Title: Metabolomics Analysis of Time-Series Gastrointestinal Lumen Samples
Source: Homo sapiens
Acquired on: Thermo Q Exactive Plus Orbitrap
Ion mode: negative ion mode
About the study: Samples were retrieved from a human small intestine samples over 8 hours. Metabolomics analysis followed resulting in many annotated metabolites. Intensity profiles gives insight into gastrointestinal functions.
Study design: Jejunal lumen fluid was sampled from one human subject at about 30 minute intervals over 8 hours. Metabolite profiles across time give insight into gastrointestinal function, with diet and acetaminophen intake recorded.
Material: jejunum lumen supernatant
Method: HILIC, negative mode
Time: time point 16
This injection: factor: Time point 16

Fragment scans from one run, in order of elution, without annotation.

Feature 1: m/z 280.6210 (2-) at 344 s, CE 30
DOMINANT (over 50%): [280.6208]
INTERMEDIATE (10 to 50%): [96.9585]
MINOR (up to 10%): [70.1539; 70.1576; 199.4760; 199.4948; 464.2827; 465.2882]

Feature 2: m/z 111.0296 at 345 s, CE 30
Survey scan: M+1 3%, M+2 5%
DOMINANT (over 50%): [84.0187; 111.0296]
INTERMEDIATE (10 to 50%): [51.3949; 60.2010; 72.4938; 103.8265]

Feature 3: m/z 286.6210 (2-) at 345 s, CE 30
DOMINANT (over 50%): [286.6210]
INTERMEDIATE (10 to 50%): [96.9585]
MINOR (up to 10%): [59.2441; 64.9825; 71.6535; 71.6574; 81.2526; 334.2939; 374.5129; 476.2838]

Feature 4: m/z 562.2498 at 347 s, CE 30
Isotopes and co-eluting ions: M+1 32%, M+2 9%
DOMINANT (over 50%): [482.2928]
MINOR (up to 10%): [53.5873; 53.5906; 120.5695]

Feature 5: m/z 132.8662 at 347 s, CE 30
DOMINANT (over 50%): [132.8662]
MINOR (up to 10%): [65.5071; 95.1079; 124.1295]

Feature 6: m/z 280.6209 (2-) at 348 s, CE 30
DOMINANT (over 50%): [280.6208]
INTERMEDIATE (10 to 50%): [96.9585]
MINOR (up to 10%): [70.1532; 70.1582; 464.2821; 465.2862]

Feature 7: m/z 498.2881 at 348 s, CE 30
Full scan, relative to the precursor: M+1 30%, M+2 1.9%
DOMINANT (over 50%): [498.2878]
MINOR (up to 10%): [55.3645; 55.3680; 197.6026]

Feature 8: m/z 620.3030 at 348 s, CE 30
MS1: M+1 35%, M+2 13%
DOMINANT (over 50%): [482.2928]
MINOR (up to 10%): [562.2456]

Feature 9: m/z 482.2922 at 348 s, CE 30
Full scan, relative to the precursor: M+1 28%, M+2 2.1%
DOMINANT (over 50%): [482.2927]
MINOR (up to 10%): [482.1277; 482.1612; 482.4226; 482.4580; 482.5047]

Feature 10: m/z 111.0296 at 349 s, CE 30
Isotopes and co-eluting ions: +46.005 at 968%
DOMINANT (over 50%): [84.0187; 111.0294]
INTERMEDIATE (10 to 50%): [51.4871; 56.3934; 91.9205]

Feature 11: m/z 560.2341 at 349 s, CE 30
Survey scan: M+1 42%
DOMINANT (over 50%): [480.2774]
MINOR (up to 10%): [68.5725; 95.7216; 108.5833; 116.0556; 203.3546; 246.5008; 286.4109]

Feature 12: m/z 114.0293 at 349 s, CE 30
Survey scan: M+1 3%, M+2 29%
DOMINANT (over 50%): [114.0292]
INTERMEDIATE (10 to 50%): [52.8918; 71.0232; 97.1988; 107.3393; 111.9345]

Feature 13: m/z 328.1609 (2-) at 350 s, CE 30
DOMINANT (over 50%): [328.1606]
INTERMEDIATE (10 to 50%): [75.0071; 85.0280; 96.9585; 481.2976]
MINOR (up to 10%): [54.3195; 59.5320; 70.2841; 80.6620; 80.6677; 83.0120; 95.0123; 113.0227; 144.9800; 248.6042; 398.1473; 413.9688; 482.2997; 509.3078; 581.3125; 599.1329; 651.6695]

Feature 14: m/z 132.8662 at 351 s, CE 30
DOMINANT (over 50%): [132.8662]
MINOR (up to 10%): [55.6991; 65.1671; 82.6070; 100.4347; 113.4465]

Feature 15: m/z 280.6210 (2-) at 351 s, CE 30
DOMINANT (over 50%): [280.6205]
INTERMEDIATE (10 to 50%): [96.9585]
MINOR (up to 10%): [70.1578; 98.1396; 98.9541; 100.6800; 106.4420; 110.8847; 117.7955; 197.3410; 197.3631; 213.0868; 288.6983; 304.1973; 304.2408; 325.0718; 432.5976; 463.2730; 464.2792; 522.9079; 538.2093]

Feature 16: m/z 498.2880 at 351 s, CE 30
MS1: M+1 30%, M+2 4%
DOMINANT (over 50%): [498.2878]
MINOR (up to 10%): [55.3646; 124.5689; 199.1691]

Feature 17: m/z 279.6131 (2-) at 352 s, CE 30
DOMINANT (over 50%): [279.6131]
INTERMEDIATE (10 to 50%): [96.9584]
MINOR (up to 10%): [50.8949; 88.1880; 100.9369; 164.1100; 166.4229; 200.9261; 212.4630; 334.0253; 462.2652]

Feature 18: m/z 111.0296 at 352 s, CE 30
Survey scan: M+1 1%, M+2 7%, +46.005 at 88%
DOMINANT (over 50%): [84.0187; 111.0298]
INTERMEDIATE (10 to 50%): [53.7362; 80.6240; 86.7274; 99.1419]

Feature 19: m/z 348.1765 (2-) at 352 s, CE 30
DOMINANT (over 50%): [348.1765]
INTERMEDIATE (10 to 50%): [75.0073; 521.3270]
MINOR (up to 10%): [76.5567; 85.0277; 94.8602; 95.0124; 96.3163; 113.0229; 198.6452; 304.1995; 488.2363; 537.3378; 549.3256; 575.3406; 615.9979; 621.3469]

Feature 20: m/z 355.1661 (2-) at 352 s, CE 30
DOMINANT (over 50%): [113.0228; 267.1504; 535.3069]
INTERMEDIATE (10 to 50%): [59.0122; 71.0122; 85.0279; 193.0493; 355.1651; 536.3102]
MINOR (up to 10%): [61.3689; 75.0069; 75.9810; 95.0125; 99.0071; 101.6451; 103.0022; 134.0345; 175.0228; 206.0163; 267.6523; 309.0901; 671.6421]

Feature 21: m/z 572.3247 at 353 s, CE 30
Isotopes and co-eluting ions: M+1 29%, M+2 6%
DOMINANT (over 50%): [572.3242]
MINOR (up to 10%): [124.0057; 134.8620; 152.0009; 264.0127; 272.3429; 308.7176]

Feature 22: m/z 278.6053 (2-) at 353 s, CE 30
DOMINANT (over 50%): [278.6053]
INTERMEDIATE (10 to 50%): [96.9586; 460.2467]
MINOR (up to 10%): [51.1017; 60.1685; 119.2070; 119.6405; 130.0860; 134.3618; 163.8228; 261.6921; 282.7770; 386.9110; 407.6191; 458.5911; 461.2632; 513.4379]

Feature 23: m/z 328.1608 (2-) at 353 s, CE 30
DOMINANT (over 50%): [328.1617]
INTERMEDIATE (10 to 50%): [75.0073; 85.0279; 96.9584; 198.9833; 481.2976]
MINOR (up to 10%): [51.6445; 67.6412; 80.0225; 303.2552; 403.8098; 410.2854]

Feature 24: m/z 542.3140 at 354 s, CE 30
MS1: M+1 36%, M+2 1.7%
DOMINANT (over 50%): [542.3138]
MINOR (up to 10%): [131.0352; 159.1126; 198.8066; 284.8862]

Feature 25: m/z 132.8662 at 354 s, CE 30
DOMINANT (over 50%): [132.8663]
MINOR (up to 10%): [53.7095; 121.9639; 122.5606]

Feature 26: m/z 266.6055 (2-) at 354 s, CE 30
DOMINANT (over 50%): [266.6055]
MINOR (up to 10%): [55.7690; 66.6499; 66.6533; 77.7046; 79.9557; 96.9584; 229.0937; 424.2085; 436.2499; 437.2622]

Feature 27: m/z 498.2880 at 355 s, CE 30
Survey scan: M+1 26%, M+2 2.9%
DOMINANT (over 50%): [498.2877]
MINOR (up to 10%): [55.3645; 55.3677; 194.1753; 198.3682; 304.2037]

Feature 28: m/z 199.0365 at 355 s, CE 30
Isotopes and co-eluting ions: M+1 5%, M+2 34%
DOMINANT (over 50%): [77.9380; 87.0075; 137.0595; 180.9942]

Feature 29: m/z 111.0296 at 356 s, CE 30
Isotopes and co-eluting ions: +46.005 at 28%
DOMINANT (over 50%): [84.0190; 111.0297]
INTERMEDIATE (10 to 50%): [50.9877; 58.8549; 96.4417]

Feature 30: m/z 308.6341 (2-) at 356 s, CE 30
DOMINANT (over 50%): [308.6340]
MINOR (up to 10%): [88.3126; 96.9584; 197.6143; 216.7510; 304.2202; 520.3054; 553.8084]

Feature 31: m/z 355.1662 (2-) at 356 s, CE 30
DOMINANT (over 50%): [267.1504; 535.3081]
INTERMEDIATE (10 to 50%): [59.0123; 85.0279; 95.0123; 99.0070; 113.0228; 267.6514; 536.3104]
MINOR (up to 10%): [59.4783; 71.0121; 75.0073; 87.0074; 89.0229; 103.0020; 115.0023; 117.0181; 129.0181; 175.0237; 175.0393; 193.0504; 355.1671]

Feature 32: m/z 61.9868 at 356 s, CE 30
DOMINANT (over 50%): [61.9868]

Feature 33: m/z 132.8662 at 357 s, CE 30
DOMINANT (over 50%): [132.8662]
MINOR (up to 10%): [69.9033; 73.8523; 74.1154; 86.1419]

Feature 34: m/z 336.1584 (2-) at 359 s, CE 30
DOMINANT (over 50%): [336.1584]
INTERMEDIATE (10 to 50%): [75.0073; 96.9585; 497.2926]
MINOR (up to 10%): [59.0123; 68.2008; 71.0123; 85.0278; 87.0071; 95.7606; 112.0150; 113.0227; 284.5931; 311.1304; 339.5791; 435.0215; 463.2925; 479.2803; 501.5894]

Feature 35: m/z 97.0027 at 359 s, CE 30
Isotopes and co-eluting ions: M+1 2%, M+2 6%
DOMINANT (over 50%): [60.9308; 78.9570; 97.0025]

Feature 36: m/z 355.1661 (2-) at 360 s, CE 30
DOMINANT (over 50%): [113.0227; 267.1506; 535.3082]
INTERMEDIATE (10 to 50%): [85.0278; 267.6516; 355.1649; 536.3110]
MINOR (up to 10%): [59.0122; 61.4400; 67.8240; 71.0124; 72.8712; 75.0072; 83.2291; 95.0120; 95.0889; 99.0071; 175.0227; 198.6189; 198.6396; 428.6063; 681.8544]

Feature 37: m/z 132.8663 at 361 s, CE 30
DOMINANT (over 50%): [132.8662]
MINOR (up to 10%): [50.2088; 55.3387; 55.8043; 68.9078; 70.8511]

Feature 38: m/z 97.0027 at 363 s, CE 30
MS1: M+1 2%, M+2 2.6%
DOMINANT (over 50%): [97.0029]
INTERMEDIATE (10 to 50%): [57.0467; 78.9573; 89.0396]

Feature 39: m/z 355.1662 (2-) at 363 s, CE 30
DOMINANT (over 50%): [267.1502; 535.3083]
INTERMEDIATE (10 to 50%): [59.0123; 85.0278; 113.0230; 197.2791; 267.6517; 355.1677; 536.3106]
MINOR (up to 10%): [71.0123; 75.0074; 95.0121; 99.0074; 133.6511; 175.0240; 182.8531; 230.8452; 284.3088; 304.2037; 312.9354]

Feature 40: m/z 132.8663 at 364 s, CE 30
DOMINANT (over 50%): [132.8662]
MINOR (up to 10%): [55.5339; 61.8146; 70.8477; 75.6918; 97.9519]

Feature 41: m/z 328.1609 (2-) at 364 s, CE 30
DOMINANT (over 50%): [96.9585; 328.1607]
INTERMEDIATE (10 to 50%): [75.0072; 85.0279; 197.9459; 481.2976]
MINOR (up to 10%): [57.0328; 59.0123; 83.0121; 84.1555; 95.0123; 113.0228; 125.8982; 141.8930; 211.7261; 219.4562; 239.9050; 241.9211; 284.9262; 376.1375; 482.3018; 581.3113]

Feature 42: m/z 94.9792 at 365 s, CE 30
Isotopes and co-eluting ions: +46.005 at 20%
DOMINANT (over 50%): [79.9558; 94.9792]
MINOR (up to 10%): [76.9682]

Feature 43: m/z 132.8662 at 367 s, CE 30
DOMINANT (over 50%): [132.8662]
MINOR (up to 10%): [51.3950; 54.6333; 58.8957; 91.9018]

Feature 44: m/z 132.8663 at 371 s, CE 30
DOMINANT (over 50%): [132.8663]
MINOR (up to 10%): [50.5970; 55.8895; 61.1714; 63.2947; 98.4679; 100.3818; 108.3248; 113.0193]

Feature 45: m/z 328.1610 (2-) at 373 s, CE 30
DOMINANT (over 50%): [328.1611]
INTERMEDIATE (10 to 50%): [75.0071; 85.0279; 463.2885; 481.2978]
MINOR (up to 10%): [51.9814; 58.1165; 59.0123; 71.0122; 75.7589; 89.5699; 95.0123; 113.0227; 125.1795; 132.7527; 178.6487; 202.3452; 319.1575; 415.7064; 482.3007; 509.2904; 581.3115]

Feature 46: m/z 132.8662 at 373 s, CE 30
DOMINANT (over 50%): [132.8663]
MINOR (up to 10%): [56.7037; 78.1344]

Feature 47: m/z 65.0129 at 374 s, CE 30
DOMINANT (over 50%): [65.0129]
MINOR (up to 10%): [63.5974; 64.0051]

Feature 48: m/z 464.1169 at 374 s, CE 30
DOMINANT (over 50%): [74.0231]
MINOR (up to 10%): [116.0717; 400.2837; 402.2998]

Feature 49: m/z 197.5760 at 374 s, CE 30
DOMINANT (over 50%): [55.7305; 91.6495; 155.8433]

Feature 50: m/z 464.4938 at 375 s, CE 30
DOMINANT (over 50%): [74.0232]
MINOR (up to 10%): [116.0717; 400.2844; 402.3000]

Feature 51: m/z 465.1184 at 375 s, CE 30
DOMINANT (over 50%): [74.0232]
MINOR (up to 10%): [75.0265; 401.2869; 403.3031; 421.3166]

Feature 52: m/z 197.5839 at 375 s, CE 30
DOMINANT (over 50%): [52.6445; 79.4121; 84.2083; 88.9307; 95.5676; 102.1302; 107.2712]

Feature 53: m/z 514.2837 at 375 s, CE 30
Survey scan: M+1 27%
DOMINANT (over 50%): [514.2824]
MINOR (up to 10%): [514.1025; 514.4260; 514.4669]

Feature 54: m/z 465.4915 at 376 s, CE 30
DOMINANT (over 50%): [74.0231]
INTERMEDIATE (10 to 50%): [403.3028]
MINOR (up to 10%): [75.0265; 401.2857]

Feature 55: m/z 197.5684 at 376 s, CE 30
DOMINANT (over 50%): [197.5696]
INTERMEDIATE (10 to 50%): [58.1314; 81.2660; 101.1678; 109.2028; 170.0099]

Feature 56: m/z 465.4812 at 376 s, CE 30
DOMINANT (over 50%): [74.0231]
MINOR (up to 10%): [75.0266; 401.2870; 403.3027; 421.3149]

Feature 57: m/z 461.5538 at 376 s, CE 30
DOMINANT (over 50%): [59.5042; 94.9376; 200.6702; 442.0238]

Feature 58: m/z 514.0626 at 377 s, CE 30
DOMINANT (over 50%): [514.2823]
MINOR (up to 10%): [514.0514; 514.0978; 514.4264; 514.4624]

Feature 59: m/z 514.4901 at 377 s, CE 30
DOMINANT (over 50%): [514.2825]
MINOR (up to 10%): [514.0507; 514.0987; 514.4240; 514.4626]

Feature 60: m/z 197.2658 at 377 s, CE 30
DOMINANT (over 50%): [61.2986; 69.0716; 70.8234; 73.8999; 80.7000; 87.4518; 104.2457]
